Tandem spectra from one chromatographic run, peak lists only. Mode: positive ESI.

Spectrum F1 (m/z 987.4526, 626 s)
5–25 %:
103.1319 / 546.0023 / 600.5116 / 601.5175 / 602.5190 / 603.5293 / 604.5364
25–60 %:
88.1137 / 102.1290
> 60 %:
905.7539

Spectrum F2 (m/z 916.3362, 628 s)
≤ 5 %:
619.5538 / 635.6416
5–25 %:
613.8848 / 616.5403 / 617.5396 / 618.5521 / 905.7592
25–60 %:
611.8729 / 612.8816
> 60 %:
916.3362

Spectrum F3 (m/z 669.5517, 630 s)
≤ 5 %:
161.1323 / 259.2345 / 301.2168 / 369.3540 / 652.5876 / 667.4305
5–25 %:
370.3590 / 371.3592 / 372.3594
> 60 %:
669.5561

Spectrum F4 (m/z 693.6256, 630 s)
≤ 5 %:
147.1175 / 162.1364 / 245.2197 / 288.2767 / 676.5969
25–60 %:
369.3530 / 372.3588 / 693.6285
> 60 %:
370.3530 / 371.3573

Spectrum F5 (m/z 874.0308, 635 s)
5–25 %:
573.4869 / 601.5262 / 602.5167 / 786.6000
25–60 %:
574.4998 / 575.5023 / 599.5062 / 856.7393
> 60 %:
576.5042 / 600.5098

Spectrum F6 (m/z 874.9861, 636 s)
≤ 5 %:
263.2351 / 313.2713 / 787.5956 / 839.7449
5–25 %:
603.5322 / 857.7529
> 60 %:
575.5007 / 577.5177 / 601.5175

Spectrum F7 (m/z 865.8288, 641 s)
5–25 %:
563.5019 / 580.5353 / 606.5518
25–60 %:
564.5042 / 565.5175 / 577.5169 / 591.5323
> 60 %:
566.5210 / 578.5212 / 592.5364

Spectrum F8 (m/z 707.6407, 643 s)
≤ 5 %:
370.3399 / 383.3546 / 384.3671 / 386.3672
5–25 %:
59.0618 / 184.0713 / 369.3543 / 630.5293
> 60 %:
707.6427

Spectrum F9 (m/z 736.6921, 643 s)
≤ 5 %:
178.9979 / 184.0732 / 369.3396 / 431.2882 / 719.5861
5–25 %:
88.0779 / 683.5822 / 701.5765
> 60 %:
88.1131 / 736.6880

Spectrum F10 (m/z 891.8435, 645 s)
5–25 %:
577.5156 / 590.5190 / 594.5511 / 603.5332 / 617.5471
25–60 %:
578.5193 / 591.5333 / 604.5352 / 618.5462
> 60 %:
592.5359

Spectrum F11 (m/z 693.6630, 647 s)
≤ 5 %:
147.1169 / 161.1324 / 243.2117
> 60 %:
369.3504 / 370.3542

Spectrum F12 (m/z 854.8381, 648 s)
≤ 5 %:
551.5002 / 609.5746 / 781.7588
5–25 %:
552.5051 / 553.5079 / 579.5336 / 580.5364
25–60 %:
581.5405
> 60 %:
854.8272

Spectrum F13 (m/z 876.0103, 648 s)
≤ 5 %:
603.5320
5–25 %:
604.5378 / 788.6121 / 858.7604
25–60 %:
575.5009 / 577.5182 / 601.5161
> 60 %:
576.5009 / 578.5176 / 602.5179

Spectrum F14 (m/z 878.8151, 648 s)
≤ 5 %:
239.2369 / 265.2523 / 551.5016 / 876.0037
5–25 %:
607.5591 / 861.7836
> 60 %:
577.5145 / 579.5295 / 605.5453 / 878.8099

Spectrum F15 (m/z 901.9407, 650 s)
5–25 %:
578.5222 / 600.4999 / 600.5245 / 602.6157 / 884.8887
25–60 %:
601.5197 / 603.5309 / 884.7801
> 60 %:
602.5154 / 604.5365

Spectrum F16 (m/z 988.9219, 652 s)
≤ 5 %:
60.0860 / 88.1136 / 100.1141 / 605.5581 / 639.5662 / 971.8369 / 985.7040
5–25 %:
102.1289
> 60 %:
988.9200

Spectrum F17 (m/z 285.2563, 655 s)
≤ 5 %:
161.1311 / 215.1757 / 225.0578
5–25 %:
95.0844 / 165.0084 / 189.1719 / 201.1240 / 203.1771 / 267.1910
> 60 %:
285.2556

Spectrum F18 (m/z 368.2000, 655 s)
5–25 %:
102.1353 / 186.9947 / 199.9719 / 267.1725
25–60 %:
88.1178
> 60 %:
281.1016

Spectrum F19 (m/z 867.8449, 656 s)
25–60 %:
579.5319
> 60 %:
580.5356

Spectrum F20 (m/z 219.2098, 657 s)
≤ 5 %:
54.9874 / 71.9547 / 105.0714 / 107.0863 / 121.0948
5–25 %:
158.9995 / 203.1406 / 219.2090
25–60 %:
159.0330
> 60 %:
98.9765

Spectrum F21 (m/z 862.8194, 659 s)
5–25 %:
561.5209 / 575.5048 / 577.5156 / 591.5680 / 603.5298 / 845.7873
25–60 %:
565.5533
> 60 %:
563.5364 / 589.5513 / 862.8149

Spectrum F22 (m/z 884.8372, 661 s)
5–25 %:
579.5344 / 580.5286 / 581.5405 / 582.5435 / 583.5438 / 607.5665 / 609.5681 / 610.5795 / 611.5745
> 60 %:
884.8458

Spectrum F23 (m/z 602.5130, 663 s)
≤ 5 %:
102.1266 / 212.1238 / 252.2723 / 284.9689 / 416.2603 / 567.4403
25–60 %:
88.1141
> 60 %:
602.5144

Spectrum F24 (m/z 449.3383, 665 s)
5–25 %:
89.1197
25–60 %:
88.1135 / 102.1282 / 390.1976
> 60 %:
59.0631

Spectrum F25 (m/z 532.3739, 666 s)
5–25 %:
55.0228 / 89.0085 / 277.2249 / 403.2361 / 515.3798
25–60 %:
143.0179 / 515.3517
> 60 %:
329.2155 / 515.4125 / 532.3803

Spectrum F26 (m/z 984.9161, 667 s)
≤ 5 %:
627.5343 / 661.6097 / 683.5959 / 949.8522
5–25 %:
601.5180 / 685.6096 / 689.6409
25–60 %:
599.5023 / 967.8676
> 60 %:
687.6268

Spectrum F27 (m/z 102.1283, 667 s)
≤ 5 %:
53.0050 / 57.0734 / 72.0842
5–25 %:
58.0681 / 74.0987
25–60 %:
60.0477 / 60.0843
> 60 %:
102.1294

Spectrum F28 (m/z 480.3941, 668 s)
≤ 5 %:
90.1165 / 463.1210
5–25 %:
339.2878
25–60 %:
89.1156
> 60 %:
88.1125 / 480.3912

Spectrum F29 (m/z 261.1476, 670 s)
5–25 %:
88.1218 / 140.0044 / 141.0026 / 158.9943 / 160.0322 / 201.0972
25–60 %:
99.9798 / 141.0376 / 159.0392
> 60 %:
98.9768

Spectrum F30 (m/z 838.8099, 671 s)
5–25 %:
184.0721 / 537.5231 / 551.5039 / 579.5292 / 593.5806 / 773.5386 / 779.6028 / 821.7902
> 60 %:
565.5529 / 838.8149

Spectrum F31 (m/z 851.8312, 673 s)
≤ 5 %:
550.4966 / 551.4999 / 580.5402 / 712.6927 / 778.7421
5–25 %:
552.5034 / 577.5167 / 578.5198
> 60 %:
851.8207

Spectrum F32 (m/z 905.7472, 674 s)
≤ 5 %:
578.5170 / 604.5743 / 608.5706 / 631.5620 / 632.5546
5–25 %:
603.5283 / 604.5384 / 605.5475 / 606.5512
> 60 %:
905.7510

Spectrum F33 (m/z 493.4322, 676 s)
≤ 5 %:
60.0838 / 476.3005
25–60 %:
103.1325
> 60 %:
102.1291

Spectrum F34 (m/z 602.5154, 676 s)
≤ 5 %:
88.0759 / 199.1375 / 212.1190 / 384.3297 / 600.6366
25–60 %:
88.1140
> 60 %:
602.5128

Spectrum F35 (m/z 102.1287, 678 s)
≤ 5 %:
53.0059 / 57.0743 / 59.9000 / 72.0835
5–25 %:
58.0681 / 74.0987
25–60 %:
60.0478 / 60.0843
> 60 %:
102.1289

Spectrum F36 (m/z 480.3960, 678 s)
≤ 5 %:
90.1191 / 102.1283 / 338.1938 / 393.2330 / 420.0446
25–60 %:
89.1168
> 60 %:
88.1134 / 480.3947

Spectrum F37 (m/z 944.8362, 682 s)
5–25 %:
577.5172 / 647.6349 / 671.5713 / 671.6203 / 853.8471 / 927.8719
25–60 %:
369.3530
> 60 %:
623.5748 / 645.6188 / 647.5775

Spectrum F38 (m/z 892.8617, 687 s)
≤ 5 %:
857.7098
5–25 %:
577.5208 / 591.5665 / 605.5458 / 621.6180 / 647.6321 / 875.8390
25–60 %:
593.5826 / 619.5991
> 60 %:
892.8536

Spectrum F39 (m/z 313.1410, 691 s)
≤ 5 %:
102.1306 / 105.0297 / 222.1194 / 269.0466
5–25 %:
269.0283 / 296.1573 / 296.1935
25–60 %:
205.0861
> 60 %:
91.0551 / 149.0231

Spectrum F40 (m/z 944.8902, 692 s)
≤ 5 %:
369.3538 / 577.5137 / 601.5199 / 649.6545 / 673.6450
5–25 %:
645.6147 / 671.6317 / 927.8691
25–60 %:
647.6305
> 60 %:
944.8766

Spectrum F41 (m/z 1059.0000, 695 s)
≤ 5 %:
88.0726 / 149.0212 / 369.3488 / 391.2870 / 853.8417 / 853.8771 / 998.8220 / 1055.5737
5–25 %:
88.1140
> 60 %:
1058.9875

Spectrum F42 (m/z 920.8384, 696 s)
≤ 5 %:
367.3366 / 577.5159 / 619.5995
5–25 %:
369.3506 / 621.6177 / 647.5748 / 647.6289 / 835.6661
> 60 %:
623.5742 / 920.8395

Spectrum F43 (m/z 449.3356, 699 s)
≤ 5 %:
88.1117 / 102.1304 / 350.3342 / 366.2059 / 389.0114 / 389.0396 / 389.1701 / 405.2339
25–60 %:
59.0633
> 60 %:
449.3387

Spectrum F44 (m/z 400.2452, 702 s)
≤ 5 %:
121.0643 / 165.0919 / 279.9326 / 339.9724
5–25 %:
102.1276 / 271.1535 / 339.9486 / 383.2763
25–60 %:
400.2497
> 60 %:
88.1132

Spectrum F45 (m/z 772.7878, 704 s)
≤ 5 %:
492.5465 / 492.5663 / 545.5367 / 643.6352
5–25 %:
184.0734 / 279.2329 / 571.6219
25–60 %:
475.5258
> 60 %:
755.7583 / 772.7866

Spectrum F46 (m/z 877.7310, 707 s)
≤ 5 %:
575.5006 / 576.5072 / 579.5316 / 580.5341 / 860.7795
5–25 %:
577.5172 / 603.5344
25–60 %:
578.5179 / 604.5364
> 60 %:
877.7222

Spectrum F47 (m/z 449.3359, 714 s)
≤ 5 %:
88.1142 / 102.1289 / 306.1522 / 366.2174 / 367.1620 / 389.0014 / 414.2923 / 419.3189
25–60 %:
59.0635
> 60 %:
449.3376

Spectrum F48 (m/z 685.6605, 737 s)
≤ 5 %:
123.1177 / 317.2061 / 439.3789 / 440.3799 / 467.4096 / 468.4115 / 570.4019 / 649.1142 / 683.4644
> 60 %:
685.6585

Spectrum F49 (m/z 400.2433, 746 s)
≤ 5 %:
102.1295 / 165.0907
5–25 %:
271.1531 / 339.9612 / 383.2779
> 60 %:
88.1134

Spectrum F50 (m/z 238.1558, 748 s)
5–25 %:
84.0839 / 98.9754 / 154.0981 / 155.0803 / 193.1591 / 196.1068 / 196.1433 / 221.1529
25–60 %:
238.1558
> 60 %:
88.1135

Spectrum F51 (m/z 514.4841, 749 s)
5–25 %:
102.1304 / 116.1449 / 329.2055 / 367.1370 / 431.2285 / 454.2430 / 497.3669
> 60 %:
88.1135 / 413.2639 / 514.4835

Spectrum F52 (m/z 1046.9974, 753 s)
≤ 5 %:
577.5139 / 605.5477 / 633.5789 / 717.6699 / 745.7061
5–25 %:
661.6094 / 689.6411 / 747.7186 / 773.7338
> 60 %:
1046.9994

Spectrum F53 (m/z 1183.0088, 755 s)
≤ 5 %:
167.0676 / 413.3438 / 415.3510 / 605.4511 / 749.6170 / 1015.8391
5–25 %:
899.7003
25–60 %:
431.3509 / 1165.9818
> 60 %:
1183.0123

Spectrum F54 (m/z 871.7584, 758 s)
5–25 %:
184.0735 / 573.4852 / 575.5013 / 576.5065 / 598.4953 / 600.5009 / 813.6116 / 854.7263
25–60 %:
574.4863
> 60 %:
784.5796

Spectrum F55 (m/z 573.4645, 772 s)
≤ 5 %:
423.3053 / 453.1912 / 513.2522 / 513.3842
5–25 %:
414.2710 / 415.2652 / 440.3643 / 513.2307
25–60 %:
59.0631
> 60 %:
573.4639

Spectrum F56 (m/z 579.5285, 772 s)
≤ 5 %:
71.0887 / 88.1096 / 102.1288 / 189.0568 / 415.2710 / 478.2657 / 519.2732 / 519.3641 / 562.2652
> 60 %:
579.5334

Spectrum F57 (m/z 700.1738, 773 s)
≤ 5 %:
123.1160 / 427.3034 / 441.3091 / 580.5313 / 602.5233 / 663.6236 / 664.1404 / 683.5990 / 697.9455
> 60 %:
700.1756

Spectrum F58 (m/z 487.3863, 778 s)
5–25 %:
89.1157 / 262.9773 / 339.1595 / 366.9815 / 400.2940 / 404.1976 / 404.2686 / 427.3339 / 470.3138
> 60 %:
88.1128

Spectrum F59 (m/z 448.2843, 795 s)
5–25 %:
149.0202 / 310.0051 / 327.9564 / 413.2559
25–60 %:
102.1309 / 362.9950 / 367.3330 / 413.2805 / 430.8835
> 60 %:
88.1128

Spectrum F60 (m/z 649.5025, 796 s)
5–25 %:
88.1135
> 60 %:
562.4006

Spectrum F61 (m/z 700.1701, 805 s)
≤ 5 %:
123.1172 / 580.5350 / 602.5216 / 663.1227 / 663.6306 / 697.9340
> 60 %:
700.1764

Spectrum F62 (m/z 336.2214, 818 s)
5–25 %:
80.9477 / 170.1643 / 250.9003 / 301.1735
25–60 %:
149.0202 / 150.0273 / 319.0763 / 319.1702 / 319.2049
> 60 %:
88.1145

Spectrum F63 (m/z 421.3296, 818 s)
25–60 %:
88.1106 / 298.0158 / 300.9941 / 314.0106 / 326.0593 / 339.1534 / 344.0499 / 361.0479
> 60 %:
257.0004 / 421.3264

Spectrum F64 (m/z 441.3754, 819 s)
5–25 %:
102.1309 / 261.0265 / 276.9436 / 321.0035 / 323.2222 / 383.2020
25–60 %:
88.1136 / 321.2143 / 383.3141
> 60 %:
441.3708

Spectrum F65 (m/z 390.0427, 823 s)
25–60 %:
107.9660 / 271.9424 / 276.8974 / 329.9592 / 346.0289 / 348.9892 / 355.0645
> 60 %:
88.1134 / 294.9202 / 329.8615

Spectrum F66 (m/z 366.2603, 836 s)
5–25 %:
201.0463 / 366.2581
25–60 %:
88.1131
> 60 %:
279.0929

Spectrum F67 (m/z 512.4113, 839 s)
≤ 5 %:
88.1137 / 283.1716 / 425.2711 / 430.2513
5–25 %:
89.0629 / 133.0853 / 177.1110 / 495.3908
25–60 %:
327.2014
> 60 %:
512.4138

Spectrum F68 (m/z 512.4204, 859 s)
≤ 5 %:
88.1136 / 177.1114 / 283.1723 / 430.2379 / 495.2607
5–25 %:
89.0614 / 133.0851 / 495.3837
25–60 %:
327.1999
> 60 %:
512.4138

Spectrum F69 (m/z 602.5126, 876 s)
≤ 5 %:
416.2615 / 417.2638 / 525.1991 / 537.2487 / 555.2556
5–25 %:
212.1198
25–60 %:
88.1136
> 60 %:
602.5060

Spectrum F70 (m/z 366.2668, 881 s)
5–25 %:
201.0457 / 366.2638
25–60 %:
88.1134
> 60 %:
279.0926

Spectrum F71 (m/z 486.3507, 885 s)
≤ 5 %:
59.0640 / 102.1270 / 269.0992 / 399.2353 / 399.2545 / 401.1728 / 426.0278 / 426.0627
25–60 %:
88.1132
> 60 %:
486.3513

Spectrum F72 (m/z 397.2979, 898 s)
≤ 5 %:
102.1301 / 337.2028
5–25 %:
88.1141 / 173.0409 / 232.9558 / 276.9457 / 285.1680 / 336.9673 / 339.1567
> 60 %:
397.2934

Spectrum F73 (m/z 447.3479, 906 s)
5–25 %:
88.1118 / 307.1934 / 327.0037 / 343.0197 / 365.1327 / 387.0286 / 387.0931
25–60 %:
365.1033
> 60 %:
149.0236 / 447.3468

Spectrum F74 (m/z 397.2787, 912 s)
5–25 %:
258.9421
25–60 %:
88.1134 / 102.1281 / 155.0316 / 173.0414 / 285.1663 / 338.9689 / 339.1556
> 60 %:
276.9463 / 336.9680

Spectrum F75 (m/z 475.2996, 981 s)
5–25 %:
251.0491 / 295.1931 / 307.1094 / 414.9686 / 415.0194 / 415.1381 / 415.2553 / 419.2355
25–60 %:
363.1704
> 60 %:
475.2942

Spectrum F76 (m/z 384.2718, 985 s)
≤ 5 %:
73.0305
5–25 %:
102.1281 / 193.0864 / 227.1314 / 323.9201 / 323.9897 / 367.2715
25–60 %:
88.1132 / 255.1225
> 60 %:
384.2762

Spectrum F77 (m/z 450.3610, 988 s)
≤ 5 %:
415.2108 / 420.3198
5–25 %:
60.0661 / 60.0835 / 88.1132 / 102.1284 / 391.2784 / 433.2022
25–60 %:
365.1066
> 60 %:
59.0631

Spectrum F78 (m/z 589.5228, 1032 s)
≤ 5 %:
88.1137
5–25 %:
59.0635 / 314.2417 / 413.2690 / 529.3317
> 60 %:
589.5276

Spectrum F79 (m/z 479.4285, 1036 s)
5–25 %:
89.1165
> 60 %:
88.1135

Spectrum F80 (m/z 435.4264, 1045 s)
5–25 %:
89.1167 / 315.0645 / 334.2215 / 352.2245 / 353.2633 / 375.0552 / 418.3285
25–60 %:
352.1894 / 435.4314
> 60 %:
88.1134

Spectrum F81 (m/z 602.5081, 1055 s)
≤ 5 %:
102.1288 / 345.0583 / 585.4511
5–25 %:
417.2531 / 525.2054 / 525.2224 / 525.8956 / 537.2594
25–60 %:
212.1165
> 60 %:
88.1132

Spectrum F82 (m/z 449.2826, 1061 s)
≤ 5 %:
102.1269 / 256.9657 / 363.9878 / 367.1562
> 60 %:
59.0629 / 449.2865

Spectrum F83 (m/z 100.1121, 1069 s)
≤ 5 %:
53.0422
> 60 %:
55.0577 / 83.0877 / 100.1141

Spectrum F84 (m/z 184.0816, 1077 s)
5–25 %:
59.0621 / 84.0821 / 88.1166 / 111.0055 / 184.0787
25–60 %:
101.0092 / 101.1091 / 124.0258 / 143.0555
> 60 %:
82.9997

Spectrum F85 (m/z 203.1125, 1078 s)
≤ 5 %:
101.9490 / 111.0048 / 125.0454 / 161.9662
5–25 %:
143.0160 / 161.0669
25–60 %:
203.1114
> 60 %:
82.9985 / 101.0093 / 143.0545

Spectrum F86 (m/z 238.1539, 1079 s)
5–25 %:
84.0842 / 89.1165 / 98.9777 / 112.0494 / 136.9211 / 160.0388 / 196.1433 / 196.9819 / 220.0559
> 60 %:
88.1127

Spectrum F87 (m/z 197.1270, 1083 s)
≤ 5 %:
114.9578
5–25 %:
72.9407 / 113.0342 / 113.0747 / 114.9468
25–60 %:
152.9317 / 155.1156 / 155.9742
> 60 %:
197.1251

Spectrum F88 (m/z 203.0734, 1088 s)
≤ 5 %:
83.9984 / 102.1248 / 111.0078
5–25 %:
101.9488 / 143.0103 / 143.0206 / 203.0757
25–60 %:
101.0095
> 60 %:
82.9988 / 143.0557

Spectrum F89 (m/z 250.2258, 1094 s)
≤ 5 %:
84.0815 / 166.0587
5–25 %:
88.1143 / 100.1147 / 123.0785 / 167.1534
25–60 %:
124.0872 / 166.1324
> 60 %:
208.1787 / 250.2271

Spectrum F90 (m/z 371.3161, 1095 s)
≤ 5 %:
84.0815 / 101.0593 / 284.2001
5–25 %:
55.0565 / 111.0464 / 371.3165
25–60 %:
88.1160 / 129.0548 / 248.9757
> 60 %:
59.0628

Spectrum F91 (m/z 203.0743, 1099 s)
≤ 5 %:
161.0660 / 161.9664 / 186.1085
5–25 %:
101.9533 / 111.0131 / 203.0779
25–60 %:
143.0193
> 60 %:
82.9996 / 101.0091 / 143.0560

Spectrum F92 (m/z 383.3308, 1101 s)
≤ 5 %:
216.9704 / 278.9784
5–25 %:
130.9337 / 172.9785 / 174.9251 / 218.9458 / 256.9619 / 263.0264
25–60 %:
322.9900
> 60 %:
383.3295

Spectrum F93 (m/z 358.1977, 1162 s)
≤ 5 %:
88.1133 / 152.0611 / 165.0708 / 214.9546 / 229.0420 / 297.9940
5–25 %:
98.9758
> 60 %:
256.9638 / 341.0921

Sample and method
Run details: run type: pooled QC
Data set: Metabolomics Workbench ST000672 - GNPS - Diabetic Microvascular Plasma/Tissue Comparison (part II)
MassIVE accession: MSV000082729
